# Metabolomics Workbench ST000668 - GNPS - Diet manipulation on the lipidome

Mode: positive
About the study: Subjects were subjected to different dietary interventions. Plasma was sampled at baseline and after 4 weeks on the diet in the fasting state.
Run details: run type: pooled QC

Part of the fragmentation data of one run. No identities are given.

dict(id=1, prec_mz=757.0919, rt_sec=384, x=[184.072, 124.998], rel=[999, 36])

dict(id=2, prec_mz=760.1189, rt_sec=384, x=[184.073, 185.076, 186.077, 125.000, 758.137, 758.564, 757.131, 86.097, 757.549], rel=[999, 382, 89, 71, 39, 36, 34, 32, 23])

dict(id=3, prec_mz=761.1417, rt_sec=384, x=[184.073, 185.076, 759.569, 186.077, 124.999], rel=[999, 240, 145, 101, 28])

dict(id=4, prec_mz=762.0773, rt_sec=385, x=[760.572, 184.073, 185.076, 186.077, 759.570, 124.999], rel=[999, 836, 268, 190, 33, 30])

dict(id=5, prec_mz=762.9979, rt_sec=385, x=[760.570, 184.072, 185.075, 186.077, 187.079, 759.565, 759.129, 758.559, 124.998, 498.340], rel=[999, 839, 327, 294, 61, 41, 34, 27, 27, 20])

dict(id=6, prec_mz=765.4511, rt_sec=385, x=[761.574, 762.578, 760.569, 624.501, 184.073, 185.075, 186.078, 580.534, 763.584, 187.079, 579.528], rel=[999, 776, 370, 247, 228, 110, 79, 74, 41, 30, 28])

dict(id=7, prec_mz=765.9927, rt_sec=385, x=[761.575, 762.582, 624.502, 760.571, 184.072, 580.532, 185.074, 623.499, 186.076, 579.533, 763.572, 625.504, 625.526], rel=[999, 854, 475, 344, 261, 183, 65, 57, 52, 51, 38, 32, 26])

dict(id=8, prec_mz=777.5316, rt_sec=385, x=[766.566, 758.565, 184.073, 761.575, 625.513, 762.577, 765.532, 624.502, 760.573, 580.534, 579.531, 623.493], rel=[999, 569, 457, 398, 354, 252, 228, 207, 134, 62, 29, 28])

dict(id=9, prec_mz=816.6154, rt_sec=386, x=[784.577, 184.073, 758.565, 816.609, 185.076, 186.077], rel=[999, 563, 375, 104, 65, 29])

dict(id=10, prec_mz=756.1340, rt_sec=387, x=[599.500, 740.517, 184.072, 313.271], rel=[999, 777, 185, 87])

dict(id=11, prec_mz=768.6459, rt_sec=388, x=[579.530, 756.549, 184.072, 759.563, 760.569, 599.498, 740.518, 627.518, 758.561, 761.573, 751.543, 185.075, 755.590, 626.521], rel=[999, 426, 379, 361, 316, 295, 294, 178, 150, 130, 58, 35, 25, 21])

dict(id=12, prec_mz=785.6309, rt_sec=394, x=[184.073, 185.076, 783.070, 125.000, 184.960], rel=[999, 281, 121, 43, 38])

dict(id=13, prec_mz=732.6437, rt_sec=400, x=[184.073, 185.076, 714.596, 730.259], rel=[999, 222, 49, 35])

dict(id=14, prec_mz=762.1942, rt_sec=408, x=[184.073, 757.619, 185.076, 762.195, 186.077, 760.146, 124.999], rel=[999, 375, 165, 74, 48, 21, 20])

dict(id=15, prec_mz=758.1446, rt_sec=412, x=[184.073, 750.540, 744.587, 361.273, 609.521, 390.276, 387.286], rel=[999, 624, 234, 155, 105, 96, 44])

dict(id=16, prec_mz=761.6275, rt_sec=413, x=[184.073, 185.075, 759.148, 758.566, 125.000, 184.959, 184.862, 497.339, 86.098, 496.335, 184.850], rel=[999, 314, 166, 96, 64, 51, 30, 29, 27, 23, 22])

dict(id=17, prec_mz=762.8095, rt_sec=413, x=[184.073, 185.076, 186.077, 760.145, 125.000], rel=[999, 355, 127, 65, 25])

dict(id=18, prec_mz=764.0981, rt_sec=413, x=[762.587, 184.073, 185.076, 186.077, 579.531], rel=[999, 657, 219, 139, 27])

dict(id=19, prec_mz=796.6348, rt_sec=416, x=[184.073, 780.586, 185.076, 760.579, 782.565, 607.564, 186.077, 794.057], rel=[999, 823, 160, 117, 77, 58, 54, 37])

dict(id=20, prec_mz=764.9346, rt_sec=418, x=[299.061, 536.163, 184.072, 185.076, 186.077, 503.104, 519.135, 415.035, 579.533, 344.974, 167.055, 359.029, 187.080, 341.106, 239.094, 283.028, 623.526, 762.139, 225.043, 209.103, 387.286, 223.062, 745.599, 359.118, 355.067, 405.035, 761.581], rel=[999, 974, 681, 360, 339, 327, 270, 205, 187, 134, 127, 118, 91, 64, 63, 51, 37, 33, 31, 29, 27, 25, 25, 24, 23, 22, 22])

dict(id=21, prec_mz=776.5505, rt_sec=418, x=[764.591, 776.557, 184.072, 387.287, 536.163, 635.536, 299.061, 390.274, 185.075, 186.077, 579.531, 361.273, 503.103, 416.291, 519.136], rel=[999, 420, 109, 107, 91, 74, 55, 53, 42, 41, 34, 32, 29, 28, 22])

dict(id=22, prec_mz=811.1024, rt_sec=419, x=[184.073, 185.075, 125.000, 808.998, 786.595, 808.000, 184.960, 86.098], rel=[999, 121, 60, 44, 34, 33, 24, 24])

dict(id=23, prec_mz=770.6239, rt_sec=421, x=[184.073, 629.539, 756.586, 628.535, 597.486, 627.532, 768.133, 615.495, 342.308, 632.523], rel=[999, 492, 390, 69, 42, 39, 32, 25, 25, 24])

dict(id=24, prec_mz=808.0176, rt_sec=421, x=[770.601, 184.073, 787.601, 786.596, 629.538, 788.604, 749.505, 625.515], rel=[999, 378, 167, 137, 136, 47, 37, 31])

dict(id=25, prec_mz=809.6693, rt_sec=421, x=[184.073, 770.599, 786.596, 787.600, 750.510, 626.517, 749.505, 807.592, 625.516, 791.638, 788.602], rel=[999, 117, 113, 82, 50, 35, 31, 26, 24, 24, 23])

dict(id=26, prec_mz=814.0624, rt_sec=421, x=[809.648, 184.073, 810.597, 185.076, 186.078, 809.571, 750.511, 808.580, 626.516], rel=[999, 616, 262, 103, 61, 52, 44, 36, 26])

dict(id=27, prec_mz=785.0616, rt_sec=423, x=[745.604, 604.536, 184.073, 603.531, 185.076, 760.585, 782.560, 125.000, 745.523], rel=[999, 991, 931, 80, 69, 31, 23, 22, 22])

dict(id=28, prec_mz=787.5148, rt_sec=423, x=[184.073, 185.075, 785.079, 125.000, 184.960, 785.587, 525.372, 784.589, 604.535, 184.863, 86.098, 184.850, 524.368], rel=[999, 306, 206, 70, 60, 39, 33, 31, 31, 28, 28, 25, 25])

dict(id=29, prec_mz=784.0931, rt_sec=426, x=[768.571, 184.073, 627.531, 341.304, 185.075, 782.557], rel=[999, 989, 920, 87, 30, 23])

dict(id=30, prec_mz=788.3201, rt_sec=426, x=[184.073, 185.076, 186.077, 784.579, 786.076, 124.999], rel=[999, 344, 127, 120, 72, 31])

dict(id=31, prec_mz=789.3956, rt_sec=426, x=[184.073, 185.076, 186.077, 787.074, 787.600], rel=[999, 321, 193, 38, 35])

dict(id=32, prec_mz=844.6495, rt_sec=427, x=[786.596, 789.604, 844.640, 184.072, 801.625, 788.601], rel=[999, 479, 265, 194, 69, 21])

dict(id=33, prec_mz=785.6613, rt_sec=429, x=[184.073, 547.470, 534.522, 185.076, 264.268, 582.507, 285.241, 337.274], rel=[999, 246, 76, 69, 40, 38, 27, 26])

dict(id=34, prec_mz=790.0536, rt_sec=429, x=[785.585, 184.073, 786.596, 185.076, 186.077, 124.999, 787.600, 187.080], rel=[999, 777, 653, 229, 158, 24, 23, 21])

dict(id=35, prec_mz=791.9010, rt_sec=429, x=[789.606, 184.073, 785.586, 786.596, 185.076, 186.077], rel=[999, 154, 81, 67, 62, 58])

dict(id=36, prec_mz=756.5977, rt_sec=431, x=[718.571, 184.072], rel=[999, 346])

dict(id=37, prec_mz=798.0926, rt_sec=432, x=[184.073, 756.584, 786.598, 718.570, 787.602, 185.076, 749.506, 625.514, 750.508, 788.604, 626.520], rel=[999, 672, 269, 268, 247, 57, 41, 37, 34, 26, 22])

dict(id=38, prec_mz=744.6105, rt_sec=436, x=[184.074, 720.586, 603.533, 579.533, 702.542, 742.196], rel=[999, 924, 542, 330, 25, 25])

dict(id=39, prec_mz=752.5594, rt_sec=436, x=[744.587, 752.557, 361.273, 184.073, 603.533, 392.292, 611.536, 720.584, 389.305, 484.281, 579.531], rel=[999, 983, 246, 238, 218, 146, 109, 93, 46, 23, 22])

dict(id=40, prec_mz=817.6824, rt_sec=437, x=[800.611, 794.600, 184.072, 653.545, 776.563, 185.075], rel=[999, 998, 353, 123, 70, 21])
